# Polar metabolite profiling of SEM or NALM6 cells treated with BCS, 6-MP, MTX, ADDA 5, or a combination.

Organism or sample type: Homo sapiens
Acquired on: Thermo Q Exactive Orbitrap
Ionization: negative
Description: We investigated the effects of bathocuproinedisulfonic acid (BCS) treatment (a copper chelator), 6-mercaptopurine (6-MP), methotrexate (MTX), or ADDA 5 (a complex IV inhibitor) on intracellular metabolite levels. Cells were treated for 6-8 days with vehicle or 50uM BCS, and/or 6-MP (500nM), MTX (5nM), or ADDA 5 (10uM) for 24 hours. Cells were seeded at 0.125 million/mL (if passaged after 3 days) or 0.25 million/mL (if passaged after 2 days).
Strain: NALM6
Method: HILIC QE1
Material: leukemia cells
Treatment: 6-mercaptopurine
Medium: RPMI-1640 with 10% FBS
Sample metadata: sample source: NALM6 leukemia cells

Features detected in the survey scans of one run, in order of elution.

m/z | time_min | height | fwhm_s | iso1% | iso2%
293.176 | 13.48 | 6.3e5 | 7 | - | -
128.035 | 13.50 | 4.9e6 | 11 | - | -
170.010 | 13.50 | 5.3e5 | 10 | - | -
147.030 | 13.53 | 3.8e6 | 31 | 6 | -
88.988 | 13.53 | 2.7e6 | 8 | - | -
191.020 | 13.53 | 1.7e6 | 8 | - | -
80.965 | 13.53 | 1.4e6 | 18 | - | -
229.977 | 13.53 | 1.1e6 | 8 | - | -
116.983 | 13.53 | 1.0e6 | 7 | - | -
101.025 | 13.53 | 9.9e5 | 10 | - | -
89.025 | 13.53 | 9.0e5 | 11 | - | -
87.009 | 13.53 | 8.8e5 | 28 | - | -
166.015 | 13.53 | 7.7e5 | 8 | 12 | -
96.970 | 13.53 | 7.5e5 | 26 | - | -
129.031 | 13.53 | 7.4e5 | 8 | - | -
95.980 | 13.53 | 5.6e5 | 7 | - | -
163.025 | 13.53 | 5.4e5 | 8 | - | -
538.954 | 13.67 | 8.2e5 | 3 | 25 | -
289.021 | 13.67 | 6.9e5 | 3 | - | -
128.035 | 13.69 | 4.5e6 | 7 | - | -
76.970 | 13.69 | 7.2e5 | 26 | - | -
155.018 | 13.69 | 6.1e5 | 8 | - | -
173.009 | 13.69 | 5.6e5 | 10 | - | -
129.019 | 13.72 | 3.5e6 | 29 | - | -
306.986 | 13.72 | 3.0e6 | 3 | 13 | 8
335.017 | 13.72 | 2.9e6 | 3 | 14 | 9
138.020 | 13.72 | 2.4e6 | 5 | - | -
347.026 | 13.72 | 2.2e6 | 3 | 14 | 2
319.013 | 13.72 | 1.4e6 | 3 | 14 | 4
229.977 | 13.72 | 1.3e6 | 3 | - | -
111.009 | 13.72 | 1.2e6 | 10 | 6 | -
88.004 | 13.72 | 1.1e6 | 29 | - | -
117.019 | 13.72 | 1.0e6 | 29 | - | -
101.025 | 13.72 | 1.0e6 | 13 | - | -
99.009 | 13.72 | 1.0e6 | 20 | - | -
257.982 | 13.72 | 8.8e5 | 3 | - | -
129.031 | 13.72 | 8.6e5 | 20 | - | -
161.009 | 13.72 | 6.1e5 | 26 | - | -
88.988 | 13.75 | 2.6e6 | 20 | - | -
75.009 | 13.75 | 8.7e5 | 31 | - | -
128.035 | 13.83 | 4.1e6 | 10 | - | -
99.009 | 13.83 | 1.1e6 | 11 | - | -
306.986 | 13.86 | 2.2e6 | 7 | - | -
335.008 | 13.86 | 1.2e6 | 7 | 13 | -
306.986 | 13.97 | 3.2e6 | 5 | 13 | -
319.013 | 13.97 | 8.5e5 | 5 | - | -
335.008 | 13.97 | 7.3e5 | 4 | - | -
103.004 | 13.97 | 6.7e5 | 10 | - | -
106.996 | 13.99 | 1.2e6 | 33 | 8 | -
131.083 | 14.05 | 1.5e6 | 10 | - | -
154.947 | 14.07 | 5.4e5 | 24 | - | -
173.104 | 14.10 | 4.5e6 | 23 | 6 | -
138.020 | 14.13 | 2.2e6 | 23 | - | -
183.113 | 14.13 | 1.4e6 | 23 | - | -
116.929 | 14.13 | 8.7e5 | 18 | - | -
101.025 | 14.13 | 8.5e5 | 7 | - | -
257.982 | 14.13 | 7.3e5 | 18 | - | -
128.035 | 14.27 | 4.8e6 | 41 | - | -
170.010 | 14.27 | 2.0e6 | 8 | - | -
185.987 | 14.27 | 1.4e6 | 8 | - | -
101.025 | 14.27 | 1.2e6 | 15 | - | -
251.016 | 14.27 | 1.1e6 | 5 | 6 | -
166.015 | 14.27 | 9.0e5 | 20 | - | -
194.906 | 14.27 | 8.0e5 | 8 | - | -
254.016 | 14.27 | 5.5e5 | 5 | - | -
129.019 | 14.29 | 3.1e6 | 20 | 5 | -
229.977 | 14.29 | 2.5e6 | 7 | - | -
105.019 | 14.29 | 2.2e6 | 20 | 4 | -
111.009 | 14.29 | 1.2e6 | 15 | - | -
191.020 | 14.29 | 1.1e6 | 21 | - | -
99.009 | 14.29 | 1.1e6 | 16 | - | -
89.025 | 14.29 | 8.8e5 | 20 | - | -
87.009 | 14.29 | 8.6e5 | 18 | - | -
147.030 | 14.37 | 3.4e6 | 20 | 6 | -
88.988 | 14.37 | 2.3e6 | 20 | - | -
80.965 | 14.37 | 1.3e6 | 18 | - | -
88.004 | 14.37 | 9.7e5 | 20 | - | -
111.009 | 14.37 | 8.8e5 | 5 | - | -
117.019 | 14.37 | 8.3e5 | 20 | - | -
75.009 | 14.37 | 8.2e5 | 20 | - | -
129.031 | 14.37 | 7.9e5 | 21 | - | -
76.970 | 14.37 | 6.1e5 | 18 | - | -
96.970 | 14.37 | 6.0e5 | 18 | - | -
306.986 | 14.43 | 2.7e6 | 7 | 11 | 9
129.019 | 14.54 | 3.0e6 | 11 | - | -
306.986 | 14.54 | 2.7e6 | 13 | 13 | 2
191.020 | 14.54 | 1.1e6 | 7 | - | -
88.004 | 14.54 | 1.0e6 | 7 | - | -
89.025 | 14.54 | 9.3e5 | 7 | - | -
99.009 | 14.54 | 8.8e5 | 7 | - | -
87.009 | 14.54 | 7.7e5 | 7 | - | -
75.009 | 14.54 | 6.8e5 | 7 | - | -
166.015 | 14.54 | 6.4e5 | 10 | - | -
138.020 | 14.56 | 2.3e6 | 18 | - | -
194.906 | 14.56 | 1.1e6 | 43 | - | -
154.015 | 14.62 | 7.7e6 | 11 | 6 | 1
214.000 | 14.62 | 7.1e6 | 41 | 7 | 1
335.017 | 14.62 | 3.6e6 | 13 | 15 | 1
170.010 | 14.62 | 2.7e6 | 11 | 6 | -
229.977 | 14.62 | 2.7e6 | 10 | 8 | -
185.987 | 14.62 | 2.0e6 | 18 | 5 | -
293.176 | 14.62 | 8.6e5 | 13 | - | -
154.948 | 14.62 | 7.8e5 | 18 | - | -
111.009 | 14.78 | 8.9e5 | 11 | - | -
115.004 | 14.81 | 7.0e5 | 8 | - | -
105.019 | 14.86 | 2.1e6 | 7 | - | -
147.030 | 14.89 | 3.2e6 | 16 | - | -
129.019 | 14.89 | 3.0e6 | 16 | - | -
88.988 | 14.89 | 2.0e6 | 16 | - | -
88.004 | 14.89 | 1.1e6 | 16 | - | -
117.019 | 14.89 | 8.3e5 | 16 | - | -
101.025 | 14.89 | 8.1e5 | 16 | - | -
390.032 | 14.95 | 1.4e6 | 11 | 15 | -
138.020 | 14.97 | 2.0e6 | 15 | - | -
105.019 | 15.00 | 2.0e6 | 8 | - | -
128.035 | 15.03 | 4.6e6 | 31 | - | -
306.986 | 15.03 | 2.7e6 | 3 | - | -
381.970 | 15.03 | 2.4e6 | 3 | 14 | 8
111.009 | 15.03 | 8.4e5 | 46 | - | -
89.025 | 15.06 | 9.5e5 | 54 | - | -
80.965 | 15.08 | 1.3e6 | 28 | - | -
75.009 | 15.08 | 7.4e5 | 38 | - | -
87.009 | 15.08 | 6.9e5 | 42 | - | -
378.989 | 15.16 | 7.3e6 | 5 | 16 | 4
123.999 | 15.16 | 9.1e5 | 5 | - | -
291.009 | 15.16 | 7.0e5 | 5 | 14 | -
155.000 | 15.16 | 5.4e5 | 23 | - | -
366.971 | 15.25 | 1.8e6 | 8 | 13 | -
123.999 | 15.25 | 9.0e5 | 7 | - | -
154.015 | 15.27 | 5.2e6 | 13 | 7 | -
128.035 | 15.27 | 4.4e6 | 13 | - | -
105.019 | 15.27 | 2.4e6 | 13 | 4 | -
170.010 | 15.27 | 2.3e6 | 13 | - | -
136.040 | 15.27 | 1.2e6 | 20 | 9 | -
168.984 | 15.27 | 7.0e5 | 20 | - | -
426.955 | 15.30 | 2.3e6 | 8 | - | -
322.981 | 15.30 | 1.2e6 | 8 | 11 | -
129.031 | 15.35 | 7.9e5 | 42 | - | -
426.955 | 15.38 | 2.5e6 | 3 | 13 | -
322.981 | 15.38 | 7.8e5 | 3 | - | -
75.009 | 15.38 | 7.1e5 | 28 | - | -
128.035 | 15.44 | 3.6e6 | 7 | - | -
306.986 | 15.46 | 2.4e6 | 5 | 12 | -
105.019 | 15.68 | 2.0e6 | 7 | - | -
80.965 | 15.68 | 1.3e6 | 13 | - | -
76.970 | 15.68 | 6.3e5 | 13 | - | -
128.035 | 15.71 | 4.8e6 | 15 | - | -
335.017 | 15.71 | 3.7e6 | 20 | 13 | 9
251.016 | 15.71 | 9.4e5 | 5 | 7 | -
395.949 | 15.71 | 7.8e5 | 11 | - | -
154.015 | 15.74 | 5.7e6 | 21 | - | -
170.010 | 15.74 | 2.6e6 | 20 | - | -
154.947 | 15.74 | 6.5e5 | 21 | - | -
306.986 | 15.76 | 2.7e6 | 21 | - | -
137.036 | 15.76 | 6.8e5 | 72 | - | -
129.019 | 15.79 | 2.7e6 | 18 | - | -
138.020 | 15.79 | 2.2e6 | 20 | - | -
88.988 | 15.79 | 1.9e6 | 13 | - | -
123.999 | 15.79 | 9.3e5 | 23 | - | -
389.476 | 15.90 | 2.1e6 | 17 | - | -
779.959 | 15.90 | 1.1e6 | 18 | - | -
103.004 | 15.90 | 5.7e5 | 8 | - | -
111.009 | 15.93 | 9.3e5 | 25 | - | -
129.031 | 15.93 | 7.1e5 | 25 | - | -
129.019 | 15.98 | 2.3e6 | 7 | - | -
389.977 | 15.98 | 6.3e5 | 17 | - | -
80.965 | 16.01 | 1.0e6 | 10 | - | -
76.970 | 16.01 | 6.7e5 | 10 | - | -
138.020 | 16.14 | 1.8e6 | 11 | - | -
80.965 | 16.20 | 1.1e6 | 28 | - | -
129.019 | 16.23 | 2.3e6 | 16 | 8 | -
99.009 | 16.23 | 7.7e5 | 25 | - | -
105.019 | 16.25 | 2.1e6 | 39 | - | -
75.009 | 16.25 | 7.5e5 | 29 | - | -
128.035 | 16.50 | 4.2e6 | 13 | - | -
129.020 | 16.50 | 2.1e6 | 13 | - | -
425.972 | 16.64 | 2.1e6 | 7 | 15 | 7
158.976 | 16.64 | 5.8e5 | 10 | - | -
401.960 | 16.66 | 1.6e6 | 10 | 15 | 9
89.025 | 16.69 | 8.7e5 | 39 | - | -
128.035 | 16.72 | 4.2e6 | 11 | - | -
105.019 | 16.72 | 1.7e6 | 5 | 4 | -
88.004 | 16.72 | 8.5e5 | 39 | - | -
80.965 | 16.75 | 1.0e6 | 39 | - | -
75.009 | 16.75 | 5.8e5 | 41 | - | -
76.970 | 16.77 | 7.8e5 | 25 | - | -
268.977 | 16.88 | 5.3e5 | 7 | - | -
147.030 | 16.94 | 2.5e6 | 38 | - | -
128.035 | 16.96 | 4.4e6 | 15 | - | -
129.020 | 16.96 | 2.1e6 | 34 | - | -
105.019 | 17.15 | 2.0e6 | 33 | - | -
128.035 | 17.24 | 4.2e6 | 16 | - | -
116.929 | 17.24 | 2.3e6 | 26 | - | -
129.019 | 17.24 | 2.0e6 | 10 | - | -
138.020 | 17.24 | 1.7e6 | 10 | - | -
87.009 | 17.24 | 5.5e5 | 41 | - | -
